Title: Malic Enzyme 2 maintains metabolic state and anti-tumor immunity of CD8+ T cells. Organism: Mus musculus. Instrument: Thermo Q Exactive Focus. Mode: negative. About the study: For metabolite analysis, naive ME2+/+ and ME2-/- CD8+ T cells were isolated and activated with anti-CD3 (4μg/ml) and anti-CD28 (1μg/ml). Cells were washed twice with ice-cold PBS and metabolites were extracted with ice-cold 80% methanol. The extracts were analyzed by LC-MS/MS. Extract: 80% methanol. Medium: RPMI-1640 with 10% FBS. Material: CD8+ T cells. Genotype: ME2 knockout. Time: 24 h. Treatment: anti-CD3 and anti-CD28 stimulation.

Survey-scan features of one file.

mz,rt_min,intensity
391.843,14.61,1.9e6
522.877,14.61,1.8e6
451.823,14.61,1.8e6
288.888,14.61,1.8e6
503.815,14.61,1.7e6
686.799,14.61,1.2e6
544.858,14.61,1.2e6
582.814,14.61,1.2e6
686.716,14.61,1.2e6
384.823,14.61,1.1e6
768.720,14.61,1.0e6
724.755,14.61,9.8e5
530.008,14.61,8.5e5
421.854,14.61,8.1e5
346.057,14.61,6.7e5
604.796,14.61,6.6e5
664.817,14.61,6.4e5
155.002,14.61,4.7e5
318.738,14.61,2.8e5
116.929,14.61,2.7e5
708.781,14.63,2.1e6
446.881,14.63,1.9e6
484.921,14.63,1.9e6
242.966,14.63,1.6e6
186.939,14.63,1.4e6
790.785,14.63,1.3e6
462.939,14.63,1.2e6
327.051,14.63,1.2e6
517.981,14.63,1.1e6
468.992,14.63,1.1e6
495.870,14.63,1.1e6
746.737,14.63,1.1e6
552.825,14.63,1.0e6
454.868,14.63,9.6e5
470.822,14.63,8.0e5
388.902,14.63,7.5e5
366.920,14.63,6.7e5
629.866,14.63,6.7e5
547.863,14.63,6.5e5
262.897,14.63,4.9e5
410.884,14.65,2.3e6
730.847,14.65,2.1e6
322.951,14.65,1.5e6
324.885,14.65,1.5e6
752.829,14.65,1.2e6
316.060,14.65,1.2e6
558.895,14.65,1.2e6
426.936,14.65,1.2e6
812.850,14.65,1.1e6
240.948,14.65,9.9e5
604.880,14.65,9.8e5
528.926,14.65,9.6e5
626.861,14.65,9.5e5
648.928,14.65,8.1e5
544.942,14.65,7.8e5
580.961,14.65,7.7e5
487.925,14.65,7.6e5
670.826,14.65,7.3e5
596.810,14.65,7.0e5
656.893,14.65,6.0e5
320.998,14.65,5.9e5
569.886,14.65,5.9e5
651.932,14.65,5.3e5
819.030,14.65,5.0e5
514.952,14.67,2.2e6
304.940,14.67,2.2e6
752.912,14.67,2.1e6
856.897,14.67,1.9e6
508.939,14.67,1.5e6
154.028,14.67,1.5e6
580.919,14.67,1.4e6
112.986,14.67,1.2e6
236.031,14.67,1.2e6
574.890,14.67,1.1e6
569.928,14.67,1.1e6
599.897,14.67,1.0e6
834.832,14.67,1.0e6
621.921,14.67,9.8e5
916.835,14.67,9.4e5
640.898,14.67,9.1e5
509.948,14.67,9.0e5
566.924,14.67,7.5e5
399.954,14.67,5.7e5
878.879,14.67,5.2e5
242.882,14.67,5.2e5
744.926,14.67,4.9e5
302.969,14.67,2.8e5
774.894,14.69,2.2e6
591.952,14.69,1.9e6
536.934,14.69,1.7e6
454.931,14.69,1.5e6
340.016,14.69,1.3e6
662.922,14.69,1.3e6
372.928,14.69,1.0e6
703.924,14.69,7.3e5
633.455,14.69,6.7e5
254.927,14.69,5.9e5
143.108,14.69,5.5e5
142.996,14.69,5.4e5
344.933,14.69,3.8e5
